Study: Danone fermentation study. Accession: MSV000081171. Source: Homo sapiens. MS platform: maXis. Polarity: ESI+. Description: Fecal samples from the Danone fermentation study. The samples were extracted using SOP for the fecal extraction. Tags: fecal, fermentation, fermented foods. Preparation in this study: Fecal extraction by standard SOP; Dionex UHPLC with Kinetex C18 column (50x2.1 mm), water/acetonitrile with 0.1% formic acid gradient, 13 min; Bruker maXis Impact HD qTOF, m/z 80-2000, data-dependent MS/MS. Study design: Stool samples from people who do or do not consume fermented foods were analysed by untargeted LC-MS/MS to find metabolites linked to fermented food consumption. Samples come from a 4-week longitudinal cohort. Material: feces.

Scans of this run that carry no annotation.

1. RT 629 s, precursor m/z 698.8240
dominant (> 20 %):
117.0920, 158.9652, 186.1261, 226.9510, 247.8275, 430.9132, 467.3100, 559.5159, 560.5230, 696.1360, 696.4713, 696.8056, 697.1335
intermediate (5–20 %):
157.0989, 175.1334, 380.7504, 439.2927, 447.2879, 496.3250, 505.3365, 695.4776, 695.7800

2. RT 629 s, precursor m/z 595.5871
dominant (> 20 %):
90.9766, 158.9617, 226.9515, 294.9390, 310.3119, 362.9258, 430.9127
intermediate (5–20 %):
80.9493, 159.1135, 192.9908, 259.0036, 260.0019, 296.9605, 312.3379, 340.3579, 391.9436, 456.8340, 456.9334, 559.3664, 560.3150, 593.5878, 595.5831

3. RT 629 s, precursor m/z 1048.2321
dominant (> 20 %):
1046.7108, 1048.2319
minor (≤ 5 %):
158.9626, 226.9505, 298.9651, 362.9275, 430.9063, 679.4699, 911.6327, 1018.7240, 1023.7036, 1024.2041, 1024.7212, 1044.2130, 1044.2655, 1044.7443, 1045.2571, 1045.7463, 1046.0090, 1046.2373, 1046.5145, 1046.6227

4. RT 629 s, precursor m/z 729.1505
dominant (> 20 %):
685.4362, 686.4335, 706.1509, 706.4850, 706.8184, 707.1525, 727.4727
intermediate (5–20 %):
226.9494, 687.4374, 705.4588, 705.8012, 707.4886, 707.8145
minor (≤ 5 %):
218.9208, 487.3222, 687.1347, 698.4525, 706.2977, 706.6024, 725.1420, 725.4983, 725.8225

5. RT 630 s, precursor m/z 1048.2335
dominant (> 20 %):
1046.7053, 1048.2308
minor (≤ 5 %):
117.0883, 157.1205, 158.9646, 175.1373, 200.1186, 216.9235, 226.9491, 337.1077, 371.2319, 389.2487, 1023.6901, 1024.2025, 1027.7019, 1044.2052, 1044.7324, 1045.2451, 1045.4716, 1045.7550, 1046.2522, 1046.5669

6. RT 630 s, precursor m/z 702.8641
dominant (> 20 %):
158.9642, 226.9500, 362.9230, 430.9089, 447.2931
intermediate (5–20 %):
247.8298, 271.1545, 365.1362, 389.2509, 409.2643, 409.7687, 445.2744, 467.3065, 467.8083, 498.9004, 505.3361, 525.3543, 554.8815, 563.3756, 679.4599, 699.4617, 701.0746

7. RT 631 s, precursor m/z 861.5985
dominant (> 20 %):
226.9507, 861.5983
intermediate (5–20 %):
158.9672, 706.1263, 858.0796, 858.5872, 858.6848, 859.0823, 859.2762, 859.5935
minor (≤ 5 %):
101.0696, 101.0971, 175.1304, 558.8660, 559.5114, 560.5200, 587.9280, 677.4343, 707.5158, 841.4355, 851.5027, 859.9124

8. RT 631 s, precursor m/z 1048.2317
dominant (> 20 %):
1048.2323
intermediate (5–20 %):
1046.7094
minor (≤ 5 %):
200.9506, 226.9478, 362.9327, 430.9154, 621.4294, 853.5827, 1017.6755, 1024.2141, 1024.7018, 1043.9366, 1044.2203, 1044.7152, 1044.7819, 1045.2429, 1045.3442, 1045.5297, 1045.7594, 1045.8445, 1046.2223, 1046.5474

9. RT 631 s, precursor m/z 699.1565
dominant (> 20 %):
117.0926, 158.9626, 226.9532, 247.8293, 267.8463, 273.1865, 325.2201, 362.9254, 409.2619, 430.9116, 438.2922, 467.8100, 525.8573, 554.3814, 696.1243, 696.4848, 696.8002
intermediate (5–20 %):
175.1312, 390.2593, 496.8311, 661.4409, 679.4658

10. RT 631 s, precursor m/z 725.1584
dominant (> 20 %):
685.4382, 686.4420, 706.1533, 706.4837, 706.8260, 707.1547
intermediate (5–20 %):
226.9532, 337.1040, 687.4484, 705.8082, 706.5672, 707.4898, 722.5086, 725.1599
minor (≤ 5 %):
90.9776, 158.9627, 663.4547, 705.4728, 706.0056, 707.1027, 719.6463, 721.4912

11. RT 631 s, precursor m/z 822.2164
dominant (> 20 %):
226.9531, 515.8896, 802.8965, 803.2263, 820.2288, 820.5563, 822.2167
intermediate (5–20 %):
140.9589, 294.9490, 362.9289, 487.0081, 511.3484, 546.8416, 663.1578, 707.1503, 785.4000, 786.5278, 791.5287, 798.5596, 802.2177, 803.5583, 803.8904

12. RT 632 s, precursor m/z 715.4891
dominant (> 20 %):
158.9609, 226.9521, 430.9150, 711.4788, 711.8098, 712.1498, 713.4908, 715.4822
intermediate (5–20 %):
101.0885, 150.1270, 216.9222, 231.9578, 243.9458, 255.1650, 337.1100, 447.9046, 677.4420, 696.1432, 712.4738, 713.4470, 713.5644, 713.6558

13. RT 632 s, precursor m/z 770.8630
dominant (> 20 %):
158.9637, 226.9516, 362.9254
intermediate (5–20 %):
90.9784, 430.9089, 498.8965, 634.8771, 702.8758
minor (≤ 5 %):
226.9062, 227.9322, 228.9551, 294.9393, 324.9343, 366.1428, 425.2167, 566.8923, 706.4799, 744.1572, 749.4973, 751.8294, 767.7498, 767.7875

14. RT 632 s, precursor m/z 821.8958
dominant (> 20 %):
158.9590, 162.1241, 200.9503, 216.9166, 226.9510, 463.7143, 498.9197, 685.4434, 706.1544, 755.2610, 786.5218, 802.1843, 802.8967, 803.2152, 803.5623, 803.8875, 804.2517, 818.8068, 819.5422, 819.5982, 819.6393, 820.2135

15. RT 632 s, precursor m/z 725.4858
dominant (> 20 %):
685.4324, 706.1509, 706.4850, 706.8208, 707.1503
intermediate (5–20 %):
226.9489, 686.4473, 705.4709, 707.4924, 725.4948
minor (≤ 5 %):
158.9612, 420.8795, 686.5370, 687.4442, 704.4757, 705.8130, 706.0769, 706.7300, 707.0351, 722.4985, 723.2881, 723.4912

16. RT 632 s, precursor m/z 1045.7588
dominant (> 20 %):
158.9627, 226.9516, 362.9273, 430.9163, 566.8924, 679.4658, 911.6270, 1023.7063, 1044.2231, 1045.7540
intermediate (5–20 %):
216.9237, 227.1387, 311.9123, 387.2333, 621.4271, 702.8549, 737.5010, 770.8502, 853.5908, 906.8264, 1024.6824, 1025.1945

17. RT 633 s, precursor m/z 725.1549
dominant (> 20 %):
685.4340, 706.1496, 706.4843, 706.8182
intermediate (5–20 %):
686.4418, 705.7942, 707.1548, 707.4860, 725.1544
minor (≤ 5 %):
216.9228, 226.9511, 685.2722, 687.4433, 705.4760, 706.2697, 706.7384, 707.0054, 707.8193, 721.4496, 721.4932, 722.5082, 723.4958

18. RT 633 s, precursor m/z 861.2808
dominant (> 20 %):
185.0614, 200.9486, 216.9206, 226.9514, 313.7020, 362.9241, 420.8879, 488.8702, 526.3536, 612.4061, 706.8328, 707.1591, 720.1666, 795.3207, 806.9059, 823.0252, 832.1802, 847.9932, 857.6736, 859.2700, 859.6105, 859.6400

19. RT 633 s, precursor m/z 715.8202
dominant (> 20 %):
226.9512, 712.1492, 712.4753, 715.8145
intermediate (5–20 %):
92.9976, 175.0330, 226.9078, 243.9442, 264.1717, 337.1031, 349.2318, 430.9139, 446.9747, 481.3179, 600.7436, 600.9330, 642.5677, 680.7327, 689.3080, 711.8325, 713.4401, 713.7518

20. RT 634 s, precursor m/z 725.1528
dominant (> 20 %):
685.4339, 706.1506, 706.4848, 706.8215, 707.1551, 725.1520
intermediate (5–20 %):
226.9494, 686.4371, 707.4822
minor (≤ 5 %):
352.8865, 362.9225, 420.8893, 687.4494, 705.4724, 705.5959, 705.8071, 706.5914, 707.3407, 709.4772, 721.5010, 722.5099, 723.5193

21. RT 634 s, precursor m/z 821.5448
dominant (> 20 %):
226.9518, 821.5523
intermediate (5–20 %):
158.9650, 203.1258, 503.3210, 626.6459, 706.1512, 706.5010, 706.8192, 785.5091, 799.5334, 801.2903, 802.8755, 803.2109, 803.2482, 803.5717, 803.8953, 806.2001, 806.5499, 812.3177, 817.5828, 818.6121

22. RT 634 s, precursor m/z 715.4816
dominant (> 20 %):
226.9477, 711.8125, 712.1370, 712.4752, 713.4848, 715.4779
intermediate (5–20 %):
87.0460, 90.9770, 158.9637, 200.9538, 362.9315, 430.9236, 447.8895, 493.1105, 555.3715, 679.4888, 682.1244, 683.8895, 684.3500, 712.9832, 713.3613, 713.4102

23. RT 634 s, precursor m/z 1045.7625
dominant (> 20 %):
158.9645, 226.9488, 294.9447, 362.9262, 430.9138, 505.3388, 621.4249, 737.5027, 770.8521, 1024.7085, 1045.7688
intermediate (5–20 %):
302.6978, 362.9018, 498.9070, 563.3683, 679.4621, 680.4606, 702.8387, 838.8180, 838.8533, 906.8453, 1040.8396

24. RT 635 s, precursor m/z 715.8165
dominant (> 20 %):
226.9501, 712.4674, 715.8197
intermediate (5–20 %):
158.9621, 242.9232, 294.9221, 337.1051, 430.9219, 447.8889, 458.3016, 617.8935, 696.1224, 696.7889, 701.3264, 711.8101, 712.1530, 712.9673, 713.1569, 713.4803, 713.8289
minor (≤ 5 %):
227.9581, 424.8683

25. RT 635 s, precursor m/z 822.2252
dominant (> 20 %):
226.9500, 802.8928, 822.2184
intermediate (5–20 %):
158.9630, 174.9410, 216.9212, 294.9376, 362.9248, 430.9085, 443.2497, 505.7685, 566.8909, 706.8160, 785.5067, 797.5693, 803.2377, 803.5536, 803.8999, 816.0757, 817.6147, 820.2235, 820.5554

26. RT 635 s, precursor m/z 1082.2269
dominant (> 20 %):
226.9515, 430.9090, 1047.7249, 1048.2301, 1048.7291, 1049.2322
intermediate (5–20 %):
158.9609, 252.8811, 298.9814, 337.1110, 465.2265, 472.9060, 503.9818, 570.9394, 606.9575, 662.7352, 995.8080, 1047.1890, 1047.6459, 1049.7495, 1050.2540, 1082.2203

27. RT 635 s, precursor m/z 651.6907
dominant (> 20 %):
226.9477, 337.1036, 338.1084, 648.4439, 649.4485, 651.6973
intermediate (5–20 %):
175.1352, 243.9411, 337.0642, 362.9297, 379.9146, 412.2385, 643.3452, 648.1169
minor (≤ 5 %):
211.0919, 238.0034, 242.2791, 310.1353, 355.1202, 380.9757, 401.1416, 648.7850

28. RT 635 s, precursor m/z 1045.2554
dominant (> 20 %):
158.9640, 226.9483, 311.0008, 362.9243, 389.2451, 430.9141, 498.8817, 702.8814, 770.8552, 906.8260, 1039.7301, 1045.2430
intermediate (5–20 %):
87.0416, 331.2064, 453.0965, 634.8780, 853.5978, 969.6740, 1012.6971, 1023.6928, 1024.1938, 1043.3988

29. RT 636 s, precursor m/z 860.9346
dominant (> 20 %):
860.9292
intermediate (5–20 %):
117.0925, 158.9621, 216.9207, 226.9501, 230.9829, 298.9741, 842.5707, 853.6016, 858.9777
minor (≤ 5 %):
215.1471, 350.9163, 351.7281, 458.2938, 545.4047, 556.8629, 706.4644, 835.1896, 848.7946, 851.9728, 858.2357, 859.1099

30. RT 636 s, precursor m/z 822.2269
dominant (> 20 %):
158.9646, 226.9503, 430.9163, 706.4973, 803.2294, 803.5539, 820.5557, 822.2205
intermediate (5–20 %):
90.9771, 164.1481, 252.8638, 362.9350, 421.1160, 706.1567, 706.8075, 786.0219, 788.5038, 802.8772, 804.2393, 806.8779, 817.8720, 819.2379

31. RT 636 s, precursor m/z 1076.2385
dominant (> 20 %):
226.9509, 362.9257, 430.9095, 1047.7250, 1048.2379, 1076.2239
intermediate (5–20 %):
99.0767, 120.9877, 158.9676, 256.9657, 526.8574, 566.8841, 706.1433, 770.8498, 906.8351, 919.6647, 1024.6807, 1043.5900, 1048.7494, 1053.2380, 1063.8209, 1074.2660

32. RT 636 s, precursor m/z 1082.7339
dominant (> 20 %):
226.9525, 1047.7322, 1048.2369, 1048.7354
intermediate (5–20 %):
158.9662, 200.9468, 270.9737, 291.9358, 379.9129, 430.9133, 472.9037, 519.9140, 783.9667, 899.1315, 1037.6974, 1047.2036, 1047.6337, 1049.2484, 1049.7273, 1059.7767, 1077.7369, 1082.7260

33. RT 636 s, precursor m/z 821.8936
dominant (> 20 %):
226.9514, 821.8892
intermediate (5–20 %):
158.9607, 164.1412, 258.1418, 430.9103, 487.0037, 489.3279, 515.9004, 706.4944, 784.0468, 785.5200, 786.0258, 802.3864, 802.8794, 803.2183, 803.5618, 803.8873, 805.5693, 806.5428, 817.5253, 820.2344

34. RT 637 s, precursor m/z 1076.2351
dominant (> 20 %):
158.9656, 226.9509, 430.9156, 1047.7338, 1048.2327, 1048.7332, 1076.2334
intermediate (5–20 %):
87.0445, 294.8629, 294.9348, 302.9908, 362.9257, 450.3083, 498.8992, 516.9667, 838.8312, 910.9336, 1006.7451, 1042.2594, 1047.1747, 1049.2329, 1073.7384

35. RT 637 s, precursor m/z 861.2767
dominant (> 20 %):
861.2656
intermediate (5–20 %):
226.9506, 858.0823, 858.5834
minor (≤ 5 %):
87.0428, 99.0799, 158.9630, 200.9472, 216.9208, 362.9180, 414.9631, 431.9090, 525.8716, 583.8917, 706.8270, 725.4741, 725.8528, 832.7746, 854.6129, 857.5940, 857.7748, 859.6046

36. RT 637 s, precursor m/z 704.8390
dominant (> 20 %):
158.9637, 226.9516, 362.9234, 365.1340, 430.9134, 704.8312
intermediate (5–20 %):
117.0897, 380.2473, 409.2650, 438.2865, 447.2978, 467.3071, 496.8372, 503.3162, 505.3441, 525.3585, 561.3689, 563.3791, 566.8826, 619.4039, 670.4512, 679.4728

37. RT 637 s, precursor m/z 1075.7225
dominant (> 20 %):
226.9523, 430.9094, 1047.7252, 1048.2397, 1075.7245
intermediate (5–20 %):
87.8971, 129.9897, 132.9871, 158.9642, 243.9418, 296.9916, 362.9203, 490.8623, 770.8517, 803.0203, 838.8493, 1046.7317, 1048.7368, 1053.7141, 1072.7343, 1073.1581, 1073.7843

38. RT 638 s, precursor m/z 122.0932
dominant (> 20 %):
122.0956
minor (≤ 5 %):
98.9501

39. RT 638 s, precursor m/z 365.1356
dominant (> 20 %):
158.9634, 226.9518, 365.1352
intermediate (5–20 %):
90.9766
minor (≤ 5 %):
98.8845, 108.9904, 129.9876, 141.0104, 159.0497, 159.9648, 160.9692, 176.9908, 187.1055, 198.9588, 223.0901, 227.9497, 228.9429, 243.0783, 244.1042, 252.9686, 295.9462, 337.2741

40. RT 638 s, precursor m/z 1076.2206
dominant (> 20 %):
226.9504, 1047.7290, 1048.2347, 1076.2297
intermediate (5–20 %):
87.0449, 158.9644, 294.9386, 362.9311, 430.9088, 702.8611, 770.8489, 1024.7225, 1048.7355, 1073.7441, 1074.2539
minor (≤ 5 %):
91.9828, 338.1031, 403.0387, 431.9007, 432.0837, 628.7844, 1052.6677

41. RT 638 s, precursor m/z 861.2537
dominant (> 20 %):
861.2659
intermediate (5–20 %):
226.9507, 430.9044, 859.6051
minor (≤ 5 %):
101.0717, 132.9880, 158.9651, 243.9456, 325.2154, 362.9283, 387.2341, 423.2892, 438.2909, 556.8575, 706.1472, 735.5677, 855.7377, 858.5856, 858.9353, 859.0798, 859.2651, 859.7237

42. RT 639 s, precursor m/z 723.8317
dominant (> 20 %):
685.4374, 686.4372, 706.1530, 706.4877, 706.8199
intermediate (5–20 %):
87.0456, 135.0023, 226.9504, 337.1031, 516.3362, 525.3501, 616.9178, 687.4546, 705.1790, 709.4762, 720.4686, 720.8121, 721.1635, 721.4747

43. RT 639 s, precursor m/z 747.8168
dominant (> 20 %):
200.9531, 226.9498, 505.3337, 706.1414, 706.4846, 706.8270, 724.8152, 725.1516, 725.4957, 725.8286, 726.1688, 726.4977, 726.8428, 744.5009, 745.1649
intermediate (5–20 %):
158.9647, 404.9264, 472.9051, 705.4476, 707.1155, 709.3860, 733.6824

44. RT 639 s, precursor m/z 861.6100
dominant (> 20 %):
861.6014
intermediate (5–20 %):
158.9648, 226.9523, 706.1595, 706.4905, 850.2181, 858.6314, 858.6791, 859.0690, 859.6046, 859.7424, 859.9548
minor (≤ 5 %):
200.9579, 252.8786, 495.8236, 564.4641, 619.4061, 802.2057, 821.8790, 838.2269, 852.5983, 858.0900

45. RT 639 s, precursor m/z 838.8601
dominant (> 20 %):
158.9634, 226.9513, 566.8898
intermediate (5–20 %):
90.9761, 294.9360, 362.9231, 430.9102, 498.9084, 567.8930, 634.8667, 702.8611, 836.0390, 837.0363
minor (≤ 5 %):
173.0803, 176.1470, 299.1498, 393.2805, 606.9099, 757.4808, 827.3298, 835.5759, 836.5467

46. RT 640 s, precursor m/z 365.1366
dominant (> 20 %):
365.1359
intermediate (5–20 %):
90.9763, 158.9639, 226.9504
minor (≤ 5 %):
159.1560, 159.9656, 160.9708, 162.9980, 163.0230, 164.0591, 226.8983, 227.1515, 227.9555, 228.9576, 231.0913, 243.0998, 252.8793, 287.8370, 322.9673, 358.0976

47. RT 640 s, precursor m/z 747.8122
dominant (> 20 %):
200.9532, 226.9511, 706.1463, 706.4904, 724.8168, 725.1551, 725.4971, 725.8317, 726.1580
intermediate (5–20 %):
83.0613, 90.9747, 241.0031, 472.9042, 518.8828, 706.8232, 707.1575, 709.3727, 730.1484, 744.4859, 744.8359, 745.1656, 745.3259

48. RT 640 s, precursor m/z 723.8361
dominant (> 20 %):
685.4329, 686.4412, 706.1490, 706.4894, 706.8190, 721.5106
intermediate (5–20 %):
226.9497, 227.9613, 467.3085, 496.3562, 687.4507, 699.1749, 704.4697, 705.9272, 706.2502, 719.7308, 721.0200, 721.5622, 721.8743

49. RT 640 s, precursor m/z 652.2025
dominant (> 20 %):
337.1043, 338.1071
intermediate (5–20 %):
226.9526, 243.9394, 362.9207, 447.9003, 649.4324, 652.2087
minor (≤ 5 %):
158.9617, 280.8485, 294.9417, 302.1989, 307.0848, 336.9628, 337.2337, 430.9085, 531.0690, 554.3714, 629.1019, 648.4489, 648.4804, 649.6321

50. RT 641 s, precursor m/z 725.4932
dominant (> 20 %):
685.4382, 706.1508, 706.4886, 706.8202, 725.4924
intermediate (5–20 %):
686.4405, 707.1547, 723.8286
minor (≤ 5 %):
87.0439, 158.9653, 226.9502, 706.5726, 706.7544, 707.4913, 707.8142, 710.4633, 721.7977, 723.1638, 723.4984

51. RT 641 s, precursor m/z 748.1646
dominant (> 20 %):
226.9491, 706.1476, 706.8126, 709.3829, 724.8189, 725.1563, 725.4903, 725.8386, 726.1617, 726.4988, 744.4845, 744.8315, 745.1731
intermediate (5–20 %):
158.9639, 362.9256, 449.3148, 472.9072, 664.4221, 706.4771, 710.3814, 724.9452, 744.1774

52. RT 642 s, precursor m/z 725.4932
dominant (> 20 %):
706.1532, 706.4850, 725.4950
intermediate (5–20 %):
685.4382, 686.4415, 706.8218, 707.1587
minor (≤ 5 %):
87.0428, 226.9519, 315.2075, 420.8852, 705.7982, 707.4929, 709.8069, 723.1632, 723.5073, 723.8300

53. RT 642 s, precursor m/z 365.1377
dominant (> 20 %):
226.9525, 365.1364
intermediate (5–20 %):
90.9772, 158.9640
minor (≤ 5 %):
129.9901, 159.9659, 162.9968, 184.8883, 185.0744, 195.0639, 227.9572, 243.0998, 265.0042, 279.0566, 296.9952, 298.9720, 317.1097, 318.1053, 346.9825, 361.1556, 363.1718, 363.2310

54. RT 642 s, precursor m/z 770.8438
dominant (> 20 %):
158.9636, 226.9525, 430.9112, 498.8983
intermediate (5–20 %):
294.9360, 362.9239, 566.8849, 634.8743, 706.4858, 725.8336, 768.5227, 768.8571, 769.0192
minor (≤ 5 %):
129.9855, 230.9906, 566.7430, 638.5284, 725.1481, 726.1719, 749.5245, 767.5082, 769.1884

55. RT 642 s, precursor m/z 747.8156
dominant (> 20 %):
226.9501, 362.9233, 706.1484, 706.4814, 724.8160, 725.1489, 725.4933, 725.8345, 726.1688, 726.4969, 744.4963
intermediate (5–20 %):
158.9610, 200.9525, 283.2693, 724.9183, 725.8934, 726.2458, 744.1581, 744.8254, 745.1903, 745.4268, 745.8442

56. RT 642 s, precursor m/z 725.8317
dominant (> 20 %):
725.8319
intermediate (5–20 %):
685.4374, 686.4422, 706.1516, 706.4882, 706.8195
minor (≤ 5 %):
99.0794, 226.9551, 685.3751, 687.4377, 705.4622, 707.1646, 707.4927, 709.8082, 722.4874, 723.4890, 723.7528, 723.8386, 724.1736, 724.2482

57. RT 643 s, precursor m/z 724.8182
dominant (> 20 %):
706.1548, 724.8198
intermediate (5–20 %):
685.4374, 686.4370, 706.4897, 706.8174
minor (≤ 5 %):
213.1109, 226.9494, 271.1494, 687.4536, 704.4816, 705.8118, 707.1500, 707.4727, 721.4722, 723.1652

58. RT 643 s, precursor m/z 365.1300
dominant (> 20 %):
90.9760, 158.9652, 226.9517
intermediate (5–20 %):
162.9948, 226.9095, 227.9526, 243.0982, 265.0795
minor (≤ 5 %):
90.9542, 92.9835, 120.9870, 158.9227, 159.9646, 162.0189, 222.9580, 294.9371, 296.9005, 319.8213, 335.0932, 349.3302, 363.3189

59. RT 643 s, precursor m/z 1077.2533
dominant (> 20 %):
1075.7289, 1077.2484
intermediate (5–20 %):
226.9511, 362.9241, 430.9111, 498.9071, 1047.7319
minor (≤ 5 %):
132.9892, 158.9668, 227.9583, 303.9604, 354.8915, 702.8696, 770.8667, 875.0778, 1047.2264, 1048.2505, 1048.7303, 1053.2167, 1054.2292, 1074.7917, 1075.4167

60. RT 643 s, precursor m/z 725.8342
dominant (> 20 %):
725.8317
intermediate (5–20 %):
685.4344, 706.1506, 706.4881, 706.8188
minor (≤ 5 %):
226.9522, 247.8316, 267.1765, 686.4435, 687.4476, 707.1547, 723.1587, 723.4978, 723.8473, 724.0073, 724.1837, 724.2595

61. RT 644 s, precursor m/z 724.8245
dominant (> 20 %):
685.4342, 724.8182
intermediate (5–20 %):
226.9526, 686.4418, 706.1476, 706.4911, 706.8148, 707.1591, 723.1589
minor (≤ 5 %):
99.0834, 139.0762, 197.1147, 272.1526, 445.2795, 554.8681, 706.0634, 710.1615

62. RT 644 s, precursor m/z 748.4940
dominant (> 20 %):
226.9534, 724.8170, 725.1519, 725.4993, 725.8339, 726.1686, 726.4998
intermediate (5–20 %):
200.9515, 226.9279, 706.4784, 706.8342, 709.3671, 717.6506, 724.4064, 725.9585, 726.8209, 730.8116, 733.7988, 744.8392, 745.1730, 745.5071, 748.4916

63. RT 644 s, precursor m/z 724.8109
dominant (> 20 %):
685.4366, 724.8176
intermediate (5–20 %):
686.4438, 706.1507, 706.4836, 706.8244
minor (≤ 5 %):
158.9629, 313.1987, 687.4432, 707.1649, 707.4846, 709.8141, 721.4704, 722.4866, 723.1584
